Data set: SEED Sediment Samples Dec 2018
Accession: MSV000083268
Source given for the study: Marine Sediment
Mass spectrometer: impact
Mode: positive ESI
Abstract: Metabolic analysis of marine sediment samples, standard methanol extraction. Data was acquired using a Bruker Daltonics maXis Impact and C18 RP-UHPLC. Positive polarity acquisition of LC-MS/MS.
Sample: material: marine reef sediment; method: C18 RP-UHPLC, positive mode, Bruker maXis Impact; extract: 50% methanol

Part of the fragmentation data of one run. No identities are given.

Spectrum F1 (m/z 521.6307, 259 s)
(87.042,13)
(89.059,81)
(90.062,9)
(101.059,11)
(124.081,8)
(131.071,8)
(133.085,100)
(144.074,7)
(145.084,7)
(166.091,8)
(177.111,36)
(221.139,11)
(305.157,8)
(349.184,12)
(361.184,8)
(393.216,16)
(437.229,17)
(449.234,15)
(481.264,37)
(482.264,12)
(493.265,9)

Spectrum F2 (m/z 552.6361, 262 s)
(87.045,4)
(89.060,18)
(133.085,18)
(134.090,3)
(144.075,4)
(145.087,4)
(166.090,4)
(175.096,3)
(177.112,15)
(221.140,4)
(349.181,3)
(393.205,5)
(405.207,3)
(437.232,3)
(449.235,6)
(481.264,5)
(493.259,3)
(525.292,10)
(537.295,4)
(550.630,21)
(550.960,13)
(552.637,100)

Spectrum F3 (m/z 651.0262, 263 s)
(133.087,7)
(144.075,2)
(233.070,3)
(277.093,2)
(305.160,2)
(393.207,3)
(437.240,4)
(481.266,3)
(525.291,3)
(569.319,4)
(570.316,2)
(581.320,2)
(581.992,4)
(582.311,4)
(582.657,2)
(613.347,2)
(625.334,2)
(648.366,2)
(648.686,20)
(649.019,20)
(649.360,11)
(651.025,100)

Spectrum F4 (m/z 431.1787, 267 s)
(124.937,13)
(142.948,1)
(185.115,4)
(186.118,1)
(287.063,13)
(288.066,1)
(431.178,100)

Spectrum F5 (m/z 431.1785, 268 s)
(124.937,16)
(185.115,5)
(287.063,12)
(288.068,1)
(431.179,100)

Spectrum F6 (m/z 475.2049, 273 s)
(80.948,3)
(124.937,13)
(229.142,7)
(287.063,11)
(331.089,8)
(332.098,3)
(459.256,3)
(475.205,100)

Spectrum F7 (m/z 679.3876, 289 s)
(131.088,2)
(200.140,3)
(679.388,100)

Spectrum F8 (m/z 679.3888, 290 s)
(199.132,10)
(489.200,5)
(505.163,5)
(527.147,6)
(533.163,9)
(545.157,9)
(546.159,4)
(603.131,4)
(622.032,4)
(639.059,3)
(679.391,100)

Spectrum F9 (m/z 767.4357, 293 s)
(129.101,3)
(199.133,7)
(767.442,100)

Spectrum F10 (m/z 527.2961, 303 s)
(199.132,30)
(225.147,15)
(427.021,12)
(439.024,11)
(527.295,100)

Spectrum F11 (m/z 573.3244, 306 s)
(571.316,14)
(573.325,100)

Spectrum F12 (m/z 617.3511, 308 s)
(254.928,5)
(274.929,4)
(289.945,7)
(311.946,4)
(331.957,9)
(349.970,4)
(351.960,10)
(353.957,4)
(391.978,4)
(393.969,23)
(413.979,16)
(415.973,15)
(455.986,26)
(457.983,6)
(475.997,16)
(477.989,37)
(494.005,4)
(540.006,87)
(540.995,4)
(558.018,21)
(615.345,9)
(617.352,100)

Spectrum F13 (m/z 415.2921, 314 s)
(386.161,1)
(415.293,100)

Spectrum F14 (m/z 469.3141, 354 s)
(171.063,9)
(173.077,6)
(259.116,51)
(260.122,9)
(261.133,4)
(319.229,1)
(321.243,2)
(363.250,4)
(365.272,2)
(401.215,5)
(467.303,2)
(469.314,100)

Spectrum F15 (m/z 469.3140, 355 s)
(127.036,1)
(129.051,1)
(171.062,9)
(173.078,5)
(215.089,6)
(216.091,1)
(217.105,1)
(259.116,34)
(260.120,5)
(261.130,4)
(262.136,1)
(319.225,1)
(321.243,2)
(365.270,3)
(366.269,1)
(467.303,1)
(469.314,100)

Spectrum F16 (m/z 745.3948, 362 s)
(745.394,100)

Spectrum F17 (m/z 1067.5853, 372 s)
(137.132,4)
(140.066,3)
(302.178,10)
(448.224,13)
(449.201,4)
(466.241,8)
(478.243,3)
(584.360,4)
(601.382,4)
(602.360,17)
(603.367,15)
(604.376,4)
(748.407,8)
(766.427,6)
(767.441,4)
(902.538,5)
(1067.588,100)

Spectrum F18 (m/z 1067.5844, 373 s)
(154.159,6)
(158.965,4)
(301.195,7)
(302.171,15)
(448.221,12)
(449.210,6)
(466.241,14)
(601.356,4)
(602.362,19)
(603.367,14)
(766.429,5)
(902.541,5)
(1067.589,100)

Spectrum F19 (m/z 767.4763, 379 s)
(316.863,2)
(427.195,2)
(744.092,3)
(765.441,3)
(767.475,100)

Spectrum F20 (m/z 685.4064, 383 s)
(89.062,4)
(133.086,4)
(144.075,9)
(216.922,6)
(307.258,15)
(357.144,4)
(641.364,4)
(642.042,6)
(683.398,5)
(685.402,100)

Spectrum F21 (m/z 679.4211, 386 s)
(105.033,17)
(122.058,15)
(134.061,8)
(137.132,21)
(154.160,30)
(155.162,6)
(226.948,6)
(258.186,25)
(259.188,7)
(284.161,9)
(300.207,10)
(301.190,9)
(405.218,21)
(406.226,9)
(422.243,28)
(454.337,9)
(455.342,7)
(557.383,18)
(558.375,18)
(559.372,12)
(656.060,8)
(679.425,100)

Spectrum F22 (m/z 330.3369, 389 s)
(70.065,4)
(88.077,9)
(106.086,5)
(312.327,12)
(330.338,100)

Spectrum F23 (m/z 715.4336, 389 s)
(89.059,3)
(133.086,3)
(177.112,2)
(307.264,9)
(308.269,2)
(646.049,2)
(646.724,1)
(649.393,2)
(675.405,2)
(690.078,1)
(690.409,1)
(690.750,2)
(691.073,1)
(712.421,3)
(715.434,100)

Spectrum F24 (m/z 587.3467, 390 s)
(99.067,3)
(109.100,2)
(133.087,4)
(307.264,13)
(308.263,4)
(437.228,3)
(507.274,3)
(525.285,3)
(558.015,3)
(583.857,3)
(584.355,8)
(584.852,5)
(585.340,7)
(585.673,4)
(587.346,100)

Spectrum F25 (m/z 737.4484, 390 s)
(89.059,1)
(133.087,3)
(144.079,1)
(177.112,1)
(245.227,1)
(307.265,6)
(308.269,1)
(309.278,1)
(525.280,1)
(602.367,1)
(671.402,1)
(671.913,1)
(690.086,1)
(690.415,1)
(719.426,1)
(734.106,2)
(734.439,6)
(734.763,2)
(734.939,1)
(735.099,1)
(735.433,1)
(737.446,100)

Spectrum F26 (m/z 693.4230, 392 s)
(89.059,2)
(133.086,3)
(135.117,1)
(149.133,1)
(177.112,2)
(221.138,1)
(307.263,10)
(308.268,3)
(631.379,1)
(646.048,3)
(646.380,1)
(646.716,2)
(647.052,1)
(675.395,3)
(675.732,2)
(690.073,10)
(690.408,18)
(690.742,9)
(690.916,1)
(691.081,5)
(691.413,3)
(693.422,100)

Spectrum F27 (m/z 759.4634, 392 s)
(89.060,2)
(95.086,1)
(101.058,1)
(133.085,3)
(145.087,1)
(177.112,1)
(307.263,11)
(308.267,3)
(693.429,2)
(693.932,1)
(694.433,1)
(734.115,1)
(734.435,1)
(734.772,1)
(756.453,1)
(756.957,1)
(757.452,1)
(759.461,100)

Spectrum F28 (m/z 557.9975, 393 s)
(89.058,4)
(95.086,7)
(133.083,4)
(147.115,4)
(158.961,4)
(177.117,6)
(195.123,3)
(207.051,3)
(216.925,4)
(261.133,3)
(306.210,4)
(307.261,14)
(308.270,4)
(481.258,3)
(514.306,3)
(525.293,4)
(556.008,4)
(557.995,100)

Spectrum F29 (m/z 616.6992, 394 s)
(89.060,4)
(133.085,4)
(289.940,3)
(290.926,4)
(291.938,4)
(307.263,9)
(308.267,3)
(351.961,5)
(373.962,3)
(393.969,9)
(413.979,7)
(415.978,5)
(455.990,8)
(475.996,8)
(477.990,18)
(540.007,46)
(558.017,12)
(572.669,6)
(573.010,3)
(614.700,4)
(615.024,4)
(616.699,100)

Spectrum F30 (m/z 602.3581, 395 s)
(89.059,5)
(133.087,6)
(200.949,3)
(216.923,3)
(284.195,3)
(307.262,15)
(308.266,4)
(558.007,4)
(558.330,5)
(600.350,5)
(600.695,7)
(602.358,100)

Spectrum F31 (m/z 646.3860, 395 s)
(89.059,4)
(109.101,3)
(158.967,6)
(245.224,3)
(307.267,5)
(486.941,3)
(602.029,4)
(602.357,9)
(644.007,6)
(644.377,3)
(646.382,100)

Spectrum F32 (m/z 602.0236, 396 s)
(89.060,13)
(200.947,7)
(262.922,10)
(307.264,12)
(381.187,7)
(600.346,8)
(602.026,100)

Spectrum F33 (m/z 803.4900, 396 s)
(89.061,3)
(120.986,3)
(133.085,5)
(213.183,4)
(307.261,14)
(737.463,5)
(801.508,3)
(803.488,100)

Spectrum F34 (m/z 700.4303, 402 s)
(89.059,1)
(128.953,1)
(133.084,1)
(177.112,1)
(226.951,1)
(307.265,6)
(308.261,2)
(429.297,1)
(634.388,3)
(634.885,2)
(643.381,1)
(644.017,1)
(697.417,1)
(698.426,1)
(700.430,100)

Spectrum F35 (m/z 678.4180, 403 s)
(89.061,1)
(97.101,1)
(133.085,2)
(200.952,1)
(307.263,6)
(308.270,1)
(612.381,1)
(612.880,2)
(675.900,1)
(678.416,100)

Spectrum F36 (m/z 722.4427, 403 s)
(177.109,2)
(307.262,4)
(343.224,9)
(634.390,2)
(634.891,3)
(656.405,19)
(656.903,15)
(657.402,5)
(657.912,3)
(722.441,100)

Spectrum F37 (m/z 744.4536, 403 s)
(158.966,6)
(343.222,12)
(590.370,6)
(612.374,6)
(656.400,5)
(678.422,25)
(678.917,11)
(679.418,12)
(742.416,5)
(744.455,100)

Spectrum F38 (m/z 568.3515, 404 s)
(89.060,1)
(133.085,1)
(177.112,1)
(245.226,1)
(307.263,6)
(308.267,1)
(511.304,1)
(511.799,1)
(565.344,1)
(565.842,1)
(568.350,100)

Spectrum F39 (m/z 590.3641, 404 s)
(95.086,1)
(133.085,1)
(307.262,5)
(308.266,1)
(524.322,1)
(524.824,1)
(533.312,1)
(587.353,1)
(590.364,100)

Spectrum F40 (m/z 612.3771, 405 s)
(79.047,1)
(95.087,1)
(124.081,1)
(133.085,1)
(177.112,1)
(200.950,1)
(263.234,1)
(307.264,4)
(308.263,1)
(546.333,5)
(546.841,3)
(555.317,1)
(610.354,1)
(612.377,100)

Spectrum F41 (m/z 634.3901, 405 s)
(89.060,2)
(109.100,1)
(121.102,1)
(123.115,1)
(133.084,4)
(158.967,1)
(226.954,2)
(307.264,9)
(308.265,3)
(371.170,1)
(502.310,1)
(568.350,4)
(568.851,4)
(569.301,1)
(631.382,2)
(634.390,100)

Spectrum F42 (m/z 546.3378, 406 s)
(81.069,1)
(109.103,1)
(133.084,2)
(163.146,1)
(216.925,1)
(245.229,2)
(307.263,10)
(308.263,1)
(431.270,2)
(481.266,1)
(543.336,1)
(543.385,2)
(544.388,1)
(546.336,100)

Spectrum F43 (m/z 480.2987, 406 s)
(89.058,10)
(109.102,15)
(133.086,23)
(216.920,10)
(306.213,13)
(307.264,38)
(480.295,100)

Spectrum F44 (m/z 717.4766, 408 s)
(714.456,1)
(717.476,100)

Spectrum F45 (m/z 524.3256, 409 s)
(227.200,6)
(524.324,100)

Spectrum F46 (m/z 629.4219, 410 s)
(89.059,1)
(102.068,1)
(133.085,1)
(226.949,1)
(227.200,6)
(228.208,1)
(629.422,100)

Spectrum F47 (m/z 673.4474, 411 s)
(227.199,2)
(228.203,1)
(262.925,1)
(607.358,2)
(607.867,1)
(673.449,100)

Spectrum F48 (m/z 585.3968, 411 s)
(133.086,4)
(227.202,100)
(228.205,14)
(583.352,6)

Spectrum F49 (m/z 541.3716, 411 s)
(200.953,3)
(227.200,39)
(228.203,6)
(538.313,2)
(538.816,2)
(541.366,100)

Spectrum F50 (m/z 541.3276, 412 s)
(89.059,1)
(133.085,1)
(227.200,11)
(228.205,1)
(541.327,100)

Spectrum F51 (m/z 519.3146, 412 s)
(89.059,1)
(227.201,13)
(228.204,2)
(519.314,100)

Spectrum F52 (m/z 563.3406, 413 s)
(133.084,1)
(227.200,8)
(228.202,1)
(497.300,6)
(497.802,4)
(560.333,1)
(563.340,100)

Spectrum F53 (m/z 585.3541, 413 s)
(227.201,10)
(228.204,1)
(453.279,1)
(475.288,4)
(475.788,3)
(497.304,5)
(497.802,2)
(519.313,21)
(519.815,13)
(520.316,2)
(520.823,1)
(582.346,1)
(585.354,100)

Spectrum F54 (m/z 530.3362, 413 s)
(89.059,3)
(133.086,3)
(227.200,66)
(228.204,11)
(233.069,2)
(333.192,4)
(461.257,2)
(475.292,2)
(497.301,100)
(497.802,37)
(498.304,17)
(498.805,5)
(505.788,2)

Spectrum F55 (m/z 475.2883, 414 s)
(89.060,1)
(133.086,1)
(174.072,1)
(177.109,1)
(227.201,24)
(228.204,4)
(229.207,1)
(472.279,1)
(475.288,100)

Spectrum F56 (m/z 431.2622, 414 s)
(89.059,6)
(95.085,2)
(133.085,5)
(161.064,2)
(174.072,4)
(196.086,4)
(218.097,3)
(227.201,100)
(228.204,19)
(233.070,3)
(240.112,2)
(277.095,3)
(428.253,5)
(428.754,6)
(431.260,88)

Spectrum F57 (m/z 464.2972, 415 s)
(145.018,2)
(227.201,100)
(228.204,17)
(333.190,5)
(377.214,3)
(431.261,6)
(457.276,2)

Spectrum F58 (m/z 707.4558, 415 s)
(707.457,100)
(707.812,1)
(707.904,1)

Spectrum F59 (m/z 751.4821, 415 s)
(751.483,100)
(751.849,1)

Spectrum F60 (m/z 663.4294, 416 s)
(663.430,100)
(663.774,1)
(663.864,1)

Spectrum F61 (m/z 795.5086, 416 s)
(663.430,1)
(795.508,100)

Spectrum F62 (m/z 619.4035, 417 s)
(419.226,1)
(619.404,100)

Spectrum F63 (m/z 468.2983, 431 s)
(128.952,4)
(468.298,100)
